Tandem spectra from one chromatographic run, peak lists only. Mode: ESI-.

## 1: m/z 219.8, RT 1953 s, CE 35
No.,Product m/z,relative abundance
1,126.9,69
2,146.1,181
3,175.1,55
4,176.1,48
5,177.3,44
6,183.2,217
7,185.0,85
8,201.1,999
9,202.0,737
10,203.0,113
11,205.2,91
12,219.8,119

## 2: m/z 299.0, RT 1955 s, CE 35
No.,Product m/z,relative abundance
1,253.1,999
2,255.0,47
3,281.1,82

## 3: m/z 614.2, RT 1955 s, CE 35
No.,Product m/z,relative abundance
1,265.5,106
2,542.1,120
3,566.1,208
4,595.9,817
5,596.9,409
6,604.4,999
7,606.0,829
8,607.9,698

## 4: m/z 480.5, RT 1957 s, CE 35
No.,Product m/z,relative abundance
1,226.6,181
2,328.3,98
3,335.0,67
4,383.9,163
5,391.1,119
6,393.0,315
7,400.8,127
8,418.7,153
9,420.7,78
10,425.7,78
11,434.0,540
12,435.0,398
13,436.9,102
14,444.3,189
15,456.8,328
16,462.0,999
17,462.8,586
18,463.5,261
19,464.8,41

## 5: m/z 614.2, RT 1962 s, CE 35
No.,Product m/z,relative abundance
1,454.2,211
2,456.3,240
3,477.7,219
4,545.6,174
5,551.7,214
6,552.8,94
7,567.9,999
8,568.8,422
9,570.0,397
10,585.7,95
11,595.8,138
12,597.1,151
13,598.5,56
14,599.8,142
15,613.9,99

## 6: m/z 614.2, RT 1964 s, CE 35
No.,Product m/z,relative abundance
1,518.2,999
2,525.7,203
3,563.5,121
4,577.7,104
5,588.7,115
6,590.8,455
7,591.8,398
8,596.9,49
9,608.0,128
10,613.8,291

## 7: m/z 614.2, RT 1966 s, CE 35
No.,Product m/z,relative abundance
1,468.0,130
2,483.2,491
3,530.1,345
4,542.7,284
5,545.9,345
6,550.3,410
7,551.8,114
8,565.4,237
9,568.0,999
10,582.8,54
11,591.9,141
12,595.9,854
13,605.8,82

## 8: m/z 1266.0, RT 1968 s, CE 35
No.,Product m/z,relative abundance
1,1006.1,137
2,1105.5,363
3,1106.3,999

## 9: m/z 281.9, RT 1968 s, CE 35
No.,Product m/z,relative abundance
1,236.0,999
2,237.9,81
3,264.0,164

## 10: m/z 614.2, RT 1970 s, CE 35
No.,Product m/z,relative abundance
1,485.6,185
2,517.0,113
3,528.8,126
4,559.7,483
5,567.8,999
6,569.0,89
7,570.9,156
8,577.9,89
9,586.1,82
10,595.9,424
11,597.2,121
12,604.3,210

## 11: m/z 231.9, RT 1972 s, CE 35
No.,Product m/z,relative abundance
1,187.9,999
2,214.1,62

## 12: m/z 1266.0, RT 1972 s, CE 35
No.,Product m/z,relative abundance
1,1106.0,999
2,1163.5,126
3,1246.2,122

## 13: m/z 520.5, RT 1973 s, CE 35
No.,Product m/z,relative abundance
1,306.0,566
2,374.9,176
3,431.2,322
4,432.0,169
5,445.8,237
6,463.1,75
7,474.0,450
8,475.2,90
9,476.7,44
10,489.4,125
11,502.0,999
12,503.0,48
13,505.5,44
14,511.4,591

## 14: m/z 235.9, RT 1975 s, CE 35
No.,Product m/z,relative abundance
1,146.0,999
2,191.5,79
3,192.1,178
4,217.0,41

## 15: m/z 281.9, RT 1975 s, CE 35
No.,Product m/z,relative abundance
1,235.9,999
2,237.1,92
3,238.1,107
4,246.1,87
5,263.2,50
6,263.9,179

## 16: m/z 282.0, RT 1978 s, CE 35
No.,Product m/z,relative abundance
1,153.2,53
2,153.9,59
3,235.9,999
4,237.0,73
5,238.0,152
6,264.0,281

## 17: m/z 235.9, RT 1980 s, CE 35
No.,Product m/z,relative abundance
1,145.9,999
2,191.1,60
3,192.0,181
4,221.1,48

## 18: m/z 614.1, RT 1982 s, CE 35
No.,Product m/z,relative abundance
1,434.7,159
2,500.1,150
3,504.4,468
4,523.0,149
5,526.0,154
6,532.8,78
7,549.8,92
8,555.5,125
9,568.0,432
10,586.7,149
11,595.7,183
12,596.7,999
13,613.8,73

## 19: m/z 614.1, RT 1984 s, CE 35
No.,Product m/z,relative abundance
1,343.1,114
2,457.9,206
3,487.0,449
4,531.2,156
5,539.8,156
6,546.0,97
7,550.6,999
8,553.5,239
9,567.7,851
10,569.9,387
11,583.2,613
12,586.2,376
13,593.6,210
14,613.8,828

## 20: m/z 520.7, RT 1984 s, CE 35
No.,Product m/z,relative abundance
1,339.9,137
2,387.1,229
3,420.5,198
4,429.3,221
5,436.9,236
6,444.0,125
7,448.3,128
8,460.0,352
9,462.8,697
10,466.3,199
11,474.9,651
12,476.2,280
13,497.6,529
14,502.7,528
15,512.6,999

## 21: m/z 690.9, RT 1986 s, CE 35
No.,Product m/z,relative abundance
1,597.7,191
2,600.9,588
3,608.7,597
4,628.9,417
5,645.1,411
6,646.3,329
7,649.0,228
8,655.1,999
9,658.6,941
10,672.5,473
11,676.8,354
12,682.9,643
13,683.7,912
14,686.5,622

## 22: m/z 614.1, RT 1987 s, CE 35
No.,Product m/z,relative abundance
1,309.3,220
2,467.8,141
3,477.9,76
4,486.5,69
5,504.0,157
6,513.2,173
7,546.0,220
8,549.4,286
9,552.9,309
10,568.0,558
11,591.4,999
12,595.6,258

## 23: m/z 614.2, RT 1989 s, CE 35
No.,Product m/z,relative abundance
1,315.2,149
2,468.7,190
3,523.7,130
4,548.9,71
5,550.0,57
6,567.1,155
7,567.9,999
8,577.2,511
9,596.1,114
10,596.8,696
11,605.5,450
12,606.7,344
13,613.9,78

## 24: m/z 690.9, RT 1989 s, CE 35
No.,Product m/z,relative abundance
1,346.4,154
2,598.4,90
3,608.9,158
4,622.7,132
5,644.8,355
6,645.6,162
7,649.3,239
8,667.8,999
9,672.9,311
10,684.9,239

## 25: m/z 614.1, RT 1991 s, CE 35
No.,Product m/z,relative abundance
1,468.8,64
2,522.1,149
3,524.0,251
4,529.6,211
5,553.6,101
6,555.1,183
7,568.0,52
8,575.9,121
9,577.5,217
10,582.2,498
11,596.0,529
12,604.9,194
13,606.1,999

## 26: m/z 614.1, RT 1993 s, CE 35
No.,Product m/z,relative abundance
1,482.0,495
2,518.0,999
3,526.0,740
4,568.2,306
5,585.0,469
6,591.9,423
7,595.8,901
8,599.7,381
9,604.7,195

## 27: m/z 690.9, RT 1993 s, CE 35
No.,Product m/z,relative abundance
1,595.5,122
2,603.1,107
3,605.4,467
4,622.7,196
5,638.3,175
6,644.8,526
7,658.6,566
8,660.9,340
9,673.2,999
10,676.7,229

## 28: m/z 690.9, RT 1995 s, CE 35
No.,Product m/z,relative abundance
1,607.5,243
2,621.9,124
3,630.8,70
4,638.3,269
5,645.0,520
6,654.8,214
7,656.5,702
8,667.2,179
9,680.2,999

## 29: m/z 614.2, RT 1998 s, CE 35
No.,Product m/z,relative abundance
1,468.9,396
2,497.3,999
3,499.0,170
4,505.2,342
5,546.9,86
6,567.8,781
7,569.8,67
8,571.0,682
9,594.7,105
10,595.6,771
11,597.9,606

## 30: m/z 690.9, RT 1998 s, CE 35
No.,Product m/z,relative abundance
1,396.1,275
2,544.8,874
3,553.1,999
4,644.7,941
5,662.8,364
6,671.0,968
7,672.8,905
8,678.9,560
9,681.7,705

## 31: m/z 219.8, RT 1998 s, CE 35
No.,Product m/z,relative abundance
1,145.2,41
2,175.0,181
3,175.8,81
4,201.0,859
5,202.0,999
6,204.6,108
7,220.0,151

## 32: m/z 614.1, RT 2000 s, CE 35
No.,Product m/z,relative abundance
1,439.5,111
2,486.0,614
3,526.4,257
4,545.9,291
5,546.9,160
6,552.5,470
7,557.0,173
8,567.8,208
9,568.8,370
10,569.9,688
11,570.9,999
12,574.7,480
13,579.1,84
14,586.8,127
15,596.0,336
16,599.7,228
17,600.8,235
18,604.4,176

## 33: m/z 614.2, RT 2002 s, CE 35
No.,Product m/z,relative abundance
1,513.4,183
2,517.6,161
3,529.1,161
4,546.5,999
5,568.0,252
6,575.1,92
7,592.0,133
8,595.8,207
9,597.1,212
10,598.6,394

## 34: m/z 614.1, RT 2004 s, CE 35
No.,Product m/z,relative abundance
1,542.9,78
2,553.1,143
3,558.6,217
4,567.3,78
5,569.1,279
6,570.0,271
7,581.8,317
8,593.6,156
9,595.4,318
10,596.5,297
11,605.9,999

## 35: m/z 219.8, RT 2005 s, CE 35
No.,Product m/z,relative abundance
1,145.1,45
2,172.9,67
3,173.9,51
4,201.1,589
5,202.0,999
6,204.9,120
7,219.7,199

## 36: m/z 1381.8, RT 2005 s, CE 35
No.,Product m/z,relative abundance
1,1295.2,999

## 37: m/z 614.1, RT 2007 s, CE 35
No.,Product m/z,relative abundance
1,454.0,195
2,513.6,118
3,521.5,243
4,524.0,551
5,524.7,332
6,526.7,282
7,545.1,183
8,567.8,495
9,570.2,164
10,570.9,369
11,590.8,242
12,595.9,499
13,596.8,999
14,605.8,286

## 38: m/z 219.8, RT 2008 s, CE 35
No.,Product m/z,relative abundance
1,127.1,77
2,176.0,211
3,201.2,999
4,201.9,740
5,204.9,56
6,220.1,84

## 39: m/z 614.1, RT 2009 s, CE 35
No.,Product m/z,relative abundance
1,315.3,76
2,371.4,282
3,430.8,54
4,462.0,112
5,467.4,49
6,476.9,157
7,485.5,340
8,526.0,238
9,530.0,144
10,542.2,104
11,546.0,250
12,567.7,125
13,569.8,999
14,596.0,335

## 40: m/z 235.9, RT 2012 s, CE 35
No.,Product m/z,relative abundance
1,145.9,999
2,191.8,268
3,217.2,58

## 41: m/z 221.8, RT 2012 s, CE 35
No.,Product m/z,relative abundance
1,149.9,91
2,175.0,78
3,175.9,254
4,177.9,373
5,192.9,45
6,203.2,759
7,203.9,999
8,207.0,116

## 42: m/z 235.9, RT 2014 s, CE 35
No.,Product m/z,relative abundance
1,145.9,999
2,147.9,48
3,191.8,273
4,218.1,55

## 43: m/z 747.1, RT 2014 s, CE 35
No.,Product m/z,relative abundance
1,657.9,336
2,683.1,301
3,694.8,292
4,698.7,194
5,700.5,998
6,711.9,999
7,718.5,989
8,723.4,865

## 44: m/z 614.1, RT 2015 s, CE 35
No.,Product m/z,relative abundance
1,260.9,334
2,426.9,358
3,514.4,765
4,538.8,682
5,546.0,426
6,557.8,382
7,568.5,511
8,570.2,354
9,578.4,405
10,591.4,502
11,595.0,608
12,595.7,264
13,596.7,999
14,605.0,310

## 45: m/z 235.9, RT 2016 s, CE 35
No.,Product m/z,relative abundance
1,145.9,999
2,191.4,86
3,192.0,189
4,217.2,40

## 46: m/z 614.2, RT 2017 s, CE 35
No.,Product m/z,relative abundance
1,526.1,321
2,545.7,53
3,562.4,142
4,567.3,88
5,568.1,999
6,570.1,357
7,595.7,623
8,596.4,179
9,597.0,382
10,603.9,378
11,604.8,281
12,614.0,127

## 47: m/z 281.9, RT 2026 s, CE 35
No.,Product m/z,relative abundance
1,236.0,999
2,238.0,161
3,245.9,50
4,246.7,54
5,263.9,263
6,282.1,43

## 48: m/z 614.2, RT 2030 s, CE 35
No.,Product m/z,relative abundance
1,517.9,153
2,539.7,999
3,540.9,181
4,545.7,411
5,554.9,332
6,558.7,217
7,567.8,833
8,589.1,284
9,590.6,847

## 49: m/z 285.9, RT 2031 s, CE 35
No.,Product m/z,relative abundance
1,198.3,51
2,223.2,73
3,239.9,999
4,242.0,173
5,248.0,75
6,250.0,71
7,267.2,153
8,268.0,58
9,269.1,72

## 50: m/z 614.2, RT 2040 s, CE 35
No.,Product m/z,relative abundance
1,417.2,127
2,464.2,108
3,517.9,74
4,549.8,117
5,568.1,52
6,569.1,71
7,569.8,71
8,570.5,369
9,590.9,999
10,592.2,604
11,596.0,349
12,597.2,74
13,611.8,55

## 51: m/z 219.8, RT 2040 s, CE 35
No.,Product m/z,relative abundance
1,173.1,46
2,174.2,54
3,175.2,99
4,176.0,75
5,183.2,177
6,190.0,61
7,192.2,42
8,201.2,999
9,201.9,855
10,204.9,241

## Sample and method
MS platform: LTQ-FT (Thermo Fisher Scientific)
This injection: blank or medium control
Study: LC-MS analysis of parsley
